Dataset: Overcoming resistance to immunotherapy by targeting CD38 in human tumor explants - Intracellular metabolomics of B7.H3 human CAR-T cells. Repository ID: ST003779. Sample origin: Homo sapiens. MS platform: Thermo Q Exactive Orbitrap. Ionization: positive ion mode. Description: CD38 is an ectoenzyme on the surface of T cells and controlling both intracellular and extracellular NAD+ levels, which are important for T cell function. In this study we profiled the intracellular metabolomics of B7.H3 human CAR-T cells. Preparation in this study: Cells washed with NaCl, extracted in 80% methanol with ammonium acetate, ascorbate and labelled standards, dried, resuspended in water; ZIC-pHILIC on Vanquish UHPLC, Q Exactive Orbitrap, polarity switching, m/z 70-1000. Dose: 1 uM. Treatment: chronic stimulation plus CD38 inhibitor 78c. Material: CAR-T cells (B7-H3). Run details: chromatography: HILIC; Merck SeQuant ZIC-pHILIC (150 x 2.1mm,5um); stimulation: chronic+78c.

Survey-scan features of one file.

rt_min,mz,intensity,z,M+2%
4.77,244.130,4.8e5,-,-
4.77,256.130,4.8e5,-,-
4.77,113.082,4.7e5,-,-
4.77,221.104,4.6e5,-,-
4.77,241.119,4.6e5,-,-
4.77,262.130,4.5e5,-,-
4.77,162.103,4.2e5,-,-
4.77,295.140,3.9e5,-,-
4.77,120.056,3.7e5,-,-
4.77,228.124,3.5e5,-,-
4.77,230.104,3.5e5,-,-
4.77,249.135,3.5e5,-,-
4.77,267.145,3.4e5,-,-
4.77,141.102,3.3e5,-,-
4.77,176.082,2.9e5,-,-
4.79,193.109,2.5e6,-,-
4.79,125.082,2.4e6,-,-
4.79,155.093,2.2e6,-,-
4.79,152.082,2.2e6,-,-
4.79,149.082,2.2e6,-,-
4.79,117.066,2.1e6,-,-
4.79,139.098,2.0e6,-,-
4.79,126.066,2.0e6,-,-
4.79,113.071,2.0e6,-,-
4.79,170.093,1.8e6,-,-
4.79,181.109,1.8e6,-,-
4.79,156.077,1.7e6,-,-
4.79,126.103,1.7e6,-,-
4.79,169.109,1.7e6,-,-
4.79,175.098,1.7e6,-,-
4.79,168.113,1.6e6,-,-
4.79,167.093,1.6e6,-,-
4.79,164.093,1.5e6,-,-
4.79,115.087,1.4e6,-,-
4.79,165.077,1.4e6,-,-
4.79,194.104,1.4e6,-,-
4.79,128.082,1.4e6,-,-
4.79,217.120,1.3e6,-,-
4.79,145.097,1.3e6,-,-
4.79,150.103,1.3e6,-,-
4.79,141.077,1.3e6,-,-
4.79,197.104,1.3e6,-,-
4.79,205.109,1.2e6,-,-
4.79,202.109,1.2e6,-,-
4.79,207.124,1.2e6,-,-
4.79,177.114,1.2e6,-,-
4.79,191.093,1.2e6,-,-
4.79,144.113,1.2e6,-,-
4.79,142.098,1.1e6,-,-
4.79,153.077,1.1e6,-,-
4.79,183.088,1.1e6,-,-
4.79,209.104,1.1e6,-,-
4.79,232.120,1.0e6,-,-
4.79,178.109,1.0e6,-,-
4.79,168.077,9.8e5,-,-
4.79,223.119,9.5e5,-,-
4.79,218.104,9.4e5,-,-
4.79,183.124,8.7e5,-,-
4.79,142.061,8.5e5,-,-
4.79,195.088,8.3e5,-,-
4.79,178.098,8.2e5,-,-
4.79,180.113,8.0e5,-,-
4.79,195.124,7.9e5,-,-
4.79,234.135,7.7e5,-,-
4.79,102.066,7.7e5,-,-
4.79,246.135,7.7e5,-,-
4.79,116.082,7.5e5,-,-
4.79,177.077,6.9e5,-,-
4.79,192.125,6.8e5,-,-
4.79,130.098,6.8e5,-,-
4.79,233.115,6.6e5,-,-
4.79,194.093,6.3e5,-,-
4.79,186.088,5.9e5,-,-
4.79,172.108,5.9e5,-,-
4.79,244.119,5.4e5,-,-
4.79,255.109,5.4e5,-,-
4.79,271.130,4.6e5,-,-
4.79,208.109,4.4e5,-,-
4.79,270.109,4.1e5,-,-
4.79,100.051,4.0e5,-,-
4.79,287.125,3.8e5,-,-
4.79,235.119,3.6e5,-,-
4.79,123.092,3.2e5,-,-
4.79,201.114,3.1e5,-,-
4.79,347.078,3.1e5,-,-
4.79,117.102,3.0e5,-,-
4.79,246.098,2.8e5,-,-
4.81,176.104,5.3e5,-,-
4.81,129.099,3.0e5,-,-
4.83,278.114,1.7e6,1,-
4.83,155.045,8.2e5,-,-
4.83,172.072,5.1e5,-,-
4.83,255.098,3.1e5,-,-
4.83,375.099,2.8e5,-,-
4.84,454.135,2.4e6,1,-
4.84,229.082,2.0e6,1,-
4.84,229.155,7.7e5,-,-
4.84,231.124,6.2e5,-,-
4.84,220.077,3.7e5,-,-
4.84,144.081,3.1e5,-,-
4.86,248.151,2.2e6,-,-
4.86,463.159,1.0e6,-,-
4.86,176.106,1.0e6,-,-
4.86,158.090,9.7e5,-,-
4.86,118.065,8.0e5,-,-
4.86,103.054,8.0e5,-,-
4.86,176.120,7.0e5,-,-
4.86,175.117,6.4e5,-,-
4.86,305.077,5.6e5,-,-
4.86,129.100,5.2e5,-,-
4.86,176.124,5.0e5,-,-
4.86,414.246,5.0e5,-,-
4.86,230.140,4.3e5,-,-
4.86,149.058,3.1e5,-,-
4.86,242.077,3.1e5,-,-
4.86,148.054,2.6e5,-,-
4.88,176.122,1.1e6,-,-
4.88,129.110,7.2e5,-,-
4.88,174.107,4.1e5,-,-
4.92,198.088,1.9e6,-,-
4.92,114.073,7.5e5,-,-
4.92,217.140,6.3e5,-,-
4.92,100.039,3.0e5,-,-
4.92,249.154,3.0e5,-,-
4.92,286.140,2.9e5,-,-
4.94,152.108,1.3e6,-,-
4.94,140.080,1.1e6,-,-
4.94,169.085,7.9e5,-,-
4.94,199.117,7.2e5,-,-
4.94,178.118,6.1e5,-,-
4.94,146.081,4.7e5,-,-
4.94,110.078,3.1e5,-,-
4.96,290.087,8.9e5,-,-
4.96,127.050,8.6e5,-,-
4.96,158.045,8.5e5,-,-
4.96,301.103,6.4e5,-,-
4.96,288.091,4.0e5,-,-
4.98,103.087,1.6e6,-,-
4.98,127.098,3.8e5,-,-
4.98,113.035,3.6e5,-,-
4.98,309.127,3.4e5,-,-
5.00,117.066,1.6e6,-,-
5.00,155.093,1.6e6,-,-
5.00,170.093,1.5e6,-,-
5.00,115.087,1.4e6,-,-
5.00,145.097,1.4e6,-,-
5.00,156.077,1.4e6,-,-
5.00,102.066,1.1e6,-,-
5.00,131.082,1.1e6,-,-
5.00,141.077,1.1e6,-,-
5.00,169.109,1.1e6,-,-
5.00,197.104,9.4e5,-,-
5.00,130.098,9.0e5,-,-
5.00,209.104,8.8e5,-,-
5.00,89.071,8.4e5,-,-
5.00,116.082,8.1e5,-,-
5.00,183.088,7.3e5,-,-
5.00,153.077,7.2e5,-,-
5.00,87.092,7.2e5,-,-
5.00,142.061,6.9e5,-,-
5.00,232.095,6.6e5,-,-
5.00,211.119,6.1e5,-,-
5.00,87.055,5.9e5,-,-
5.00,156.113,5.1e5,-,-
5.00,236.115,4.8e5,-,-
5.00,250.130,4.3e5,-,-
5.00,84.056,4.3e5,-,-
5.00,99.092,4.1e5,-,-
5.00,233.114,3.8e5,-,-
5.00,259.130,3.7e5,-,-
5.00,264.108,2.8e5,-,-
5.02,242.114,1.7e6,-,-
5.02,175.072,3.9e5,-,-
5.02,250.192,3.1e5,-,-
5.06,189.074,1.3e6,-,-
5.08,171.077,2.2e6,-,-
5.08,199.072,8.2e5,-,-
5.08,251.124,5.1e5,-,-
5.08,285.072,4.2e5,-,-
5.08,291.082,2.8e5,-,-
5.10,158.064,8.8e5,-,-
5.10,257.094,4.8e5,-,-
5.10,251.038,4.5e5,-,-
5.12,335.072,6.3e5,-,-
5.14,111.092,2.1e6,-,-
5.14,126.103,1.8e6,-,-
5.14,153.114,7.2e5,-,-
5.14,103.039,2.8e5,-,-
5.15,122.072,2.1e6,-,-
5.15,233.102,7.3e5,-,-
5.15,148.054,4.4e5,-,-
5.15,158.110,4.2e5,-,-
5.15,231.086,4.1e5,-,-
5.15,185.083,3.9e5,-,-
5.15,187.099,3.2e5,-,-
5.15,158.082,2.8e5,-,-
5.17,226.069,5.3e5,-,-
5.17,174.057,4.6e5,-,-
5.17,186.089,4.4e5,-,-
5.17,125.067,3.3e5,-,-
5.17,120.102,2.7e5,-,-
5.17,174.149,2.7e5,-,-
5.19,119.082,1.5e6,-,-
5.19,123.055,1.4e6,-,-
5.19,294.155,1.2e6,1,-
5.19,202.095,1.1e6,-,-
5.19,273.119,1.0e6,-,-
5.19,87.092,8.7e5,-,-
5.19,128.118,8.5e5,-,-
5.21,123.081,1.4e6,-,-
5.21,276.144,5.4e5,-,-
5.21,331.131,4.8e5,-,-
5.21,313.092,3.5e5,-,-
5.21,142.074,3.2e5,-,-
5.23,138.055,8.0e5,-,-
5.23,248.094,7.9e5,-,-
5.23,303.100,3.9e5,-,-
5.23,244.082,3.6e5,-,-
5.25,159.028,7.1e5,-,-
5.25,314.088,5.9e5,-,-
5.25,184.061,5.0e5,-,-
5.25,285.126,3.4e5,-,-
5.27,203.103,1.5e6,-,-
5.27,203.220,3.9e5,-,-
5.27,272.129,3.3e5,-,-
5.29,273.126,1.1e6,1,-
5.29,262.165,8.4e5,-,-
5.29,224.053,6.2e5,-,-
5.29,282.119,5.0e5,-,-
5.29,175.099,4.8e5,-,-
5.29,138.049,4.2e5,-,-
5.29,211.119,3.1e5,-,-
5.29,228.134,2.8e5,-,-
5.31,247.093,1.8e6,-,-
5.31,89.071,7.6e5,-,-
5.31,308.118,6.2e5,-,-
5.31,302.135,5.8e5,-,-
5.33,102.055,2.2e6,-,-
5.33,174.090,1.3e6,-,-
5.33,261.121,4.1e5,-,-
5.33,331.114,3.4e5,-,-
5.35,415.099,1.3e6,1,-
5.35,126.103,1.1e6,-,-
5.35,176.092,1.1e6,-,-
5.35,167.093,9.9e5,-,-
5.35,189.087,8.3e5,-,-
5.35,194.104,7.5e5,-,-
5.35,109.076,7.4e5,-,-
5.35,117.066,6.9e5,-,-
5.35,217.120,6.1e5,-,-
5.35,251.070,5.5e5,-,-
5.35,141.077,4.6e5,-,-
5.35,241.082,3.9e5,-,-
5.35,183.088,3.8e5,-,-
5.35,142.061,3.7e5,-,-
5.35,310.113,3.7e5,-,-
5.35,246.135,3.4e5,-,-
5.35,225.135,3.0e5,-,-
5.35,123.092,2.9e5,-,-
5.35,289.139,2.8e5,-,-
5.35,229.120,2.7e5,-,-
5.35,221.104,2.7e5,-,-
5.35,259.130,2.6e5,-,-
5.37,252.034,2.0e6,-,-
5.37,124.040,8.3e5,-,-
5.37,437.081,5.6e5,-,-
5.37,456.155,4.4e5,-,-
5.37,148.055,4.3e5,-,-
5.37,199.089,3.3e5,-,-
5.37,114.055,3.1e5,-,-
5.37,266.104,3.0e5,-,-
5.39,173.085,1.2e6,-,-
5.39,173.086,1.0e6,-,-
5.39,321.082,6.0e5,-,-
5.39,329.115,5.4e5,-,-
5.39,148.055,3.9e5,-,-
5.39,173.032,3.2e5,-,-
5.39,266.114,3.0e5,-,-
5.41,108.068,5.8e5,-,-
5.43,138.116,2.3e6,-,-
5.43,304.084,8.6e5,-,-
5.43,209.092,2.7e5,-,-
5.43,400.245,2.6e5,-,-
5.45,322.094,8.1e5,-,-
5.45,234.097,8.1e5,-,-
5.46,111.056,2.3e6,1,-
5.46,86.060,1.2e6,-,-
5.48,180.146,4.5e5,-,-
5.48,173.129,3.3e5,-,-
5.48,343.114,3.2e5,-,-
5.50,427.168,9.5e5,1,-
5.50,420.151,5.4e5,-,-
5.50,240.098,4.8e5,-,-
5.50,337.115,4.6e5,-,-
5.50,87.044,3.3e5,-,-
5.56,91.107,5.3e5,-,-
5.58,168.069,4.1e5,-,-
5.60,159.077,6.6e5,-,-
5.60,263.124,3.5e5,-,-
5.62,153.066,2.3e6,-,-
5.62,194.093,5.8e5,-,-
5.62,139.113,3.2e5,-,-
5.62,200.165,3.0e5,-,-
5.64,315.119,3.3e5,-,-
5.64,198.113,3.2e5,-,-
5.66,227.087,6.7e5,-,-
5.68,123.067,6.9e5,-,-
5.68,328.103,4.0e5,-,-
5.68,307.114,3.7e5,-,-
5.68,271.092,2.7e5,-,-
5.68,289.103,2.6e5,-,-
5.68,108.056,2.6e5,-,-
5.70,281.135,8.3e5,-,-
5.70,85.028,5.8e5,-,-
5.70,145.061,4.7e5,-,-
5.70,205.121,4.4e5,-,-
5.70,192.087,3.8e5,-,-
5.70,252.098,2.7e5,-,-
5.72,285.108,1.1e6,1,-
5.72,190.098,7.4e5,-,-
5.72,112.040,7.4e5,-,-
5.72,338.146,4.1e5,-,-
5.72,115.123,4.0e5,-,-
5.72,230.066,4.0e5,-,-
5.72,286.140,3.9e5,-,-
5.74,164.056,2.8e5,-,-
5.76,275.124,8.4e5,-,-
5.76,204.113,8.0e5,-,-
5.76,204.131,6.5e5,-,-
5.76,123.041,3.7e5,-,-
5.76,204.136,3.6e5,-,-
5.76,147.077,3.1e5,-,-
5.77,163.072,1.4e6,-,-
5.77,256.093,5.0e5,-,-
5.77,190.071,3.9e5,-,-
5.77,145.050,2.9e5,-,-
5.79,332.146,2.7e5,-,-
5.81,217.119,2.1e6,1,-
5.83,112.051,1.3e6,-,-
5.83,162.113,1.1e6,-,-
5.83,145.106,4.3e5,-,-
5.83,130.087,3.9e5,-,-
5.85,119.090,2.5e6,-,-
5.85,203.055,1.4e6,1,-
5.85,236.064,3.0e5,-,-
5.87,158.045,1.2e6,-,-
5.87,134.118,3.8e5,-,-
5.87,320.109,3.6e5,-,-
5.87,185.045,3.1e5,-,-
5.89,211.012,4.4e5,-,-
5.89,139.125,4.4e5,-,-
5.91,137.082,2.1e6,-,-
5.91,127.062,1.2e6,-,-
5.91,117.066,1.2e6,-,-
5.91,127.073,1.2e6,-,-
5.91,156.077,1.0e6,-,-
5.91,155.093,9.7e5,-,-
5.91,167.093,9.4e5,-,-
5.91,190.083,9.3e5,-,-
5.91,141.077,8.2e5,-,-
5.91,181.109,7.9e5,-,-
5.91,139.098,7.2e5,-,-
5.91,114.066,7.0e5,-,-
5.91,131.082,6.3e5,-,-
5.91,118.081,6.2e5,-,-
5.91,169.109,6.0e5,-,-
5.91,175.098,5.4e5,-,-
5.91,194.104,5.2e5,-,-
5.91,197.104,5.1e5,-,-
5.91,106.086,4.8e5,-,-
5.91,177.077,4.4e5,-,-
5.91,208.120,4.1e5,-,-
5.91,155.045,4.0e5,-,-
5.91,178.071,3.9e5,-,-
5.91,223.119,3.9e5,-,-
5.91,211.119,3.8e5,-,-
5.91,183.088,3.7e5,-,-
5.91,118.081,3.6e5,-,-
5.91,116.071,3.6e5,-,-
5.91,142.061,3.4e5,-,-
5.91,239.114,2.7e5,-,-
5.93,304.151,1.8e6,1,-
5.93,239.067,5.7e5,-,-
5.93,139.114,5.2e5,-,-
5.93,370.234,3.9e5,-,-
5.93,324.093,3.5e5,-,-
5.93,140.126,3.0e5,-,-
5.93,307.044,3.0e5,-,-
5.95,138.122,4.5e5,-,-
5.95,377.251,4.4e5,-,-
5.95,180.146,3.9e5,-,-
5.97,118.120,4.0e5,-,-
5.97,118.094,3.1e5,-,-
5.99,196.108,1.3e6,-,-
5.99,141.124,3.7e5,-,-
5.99,74.087,3.4e5,-,-
6.01,138.116,2.3e6,-,-
6.01,269.088,1.0e6,-,-
6.01,291.070,9.1e5,-,-
6.01,259.093,4.7e5,-,-
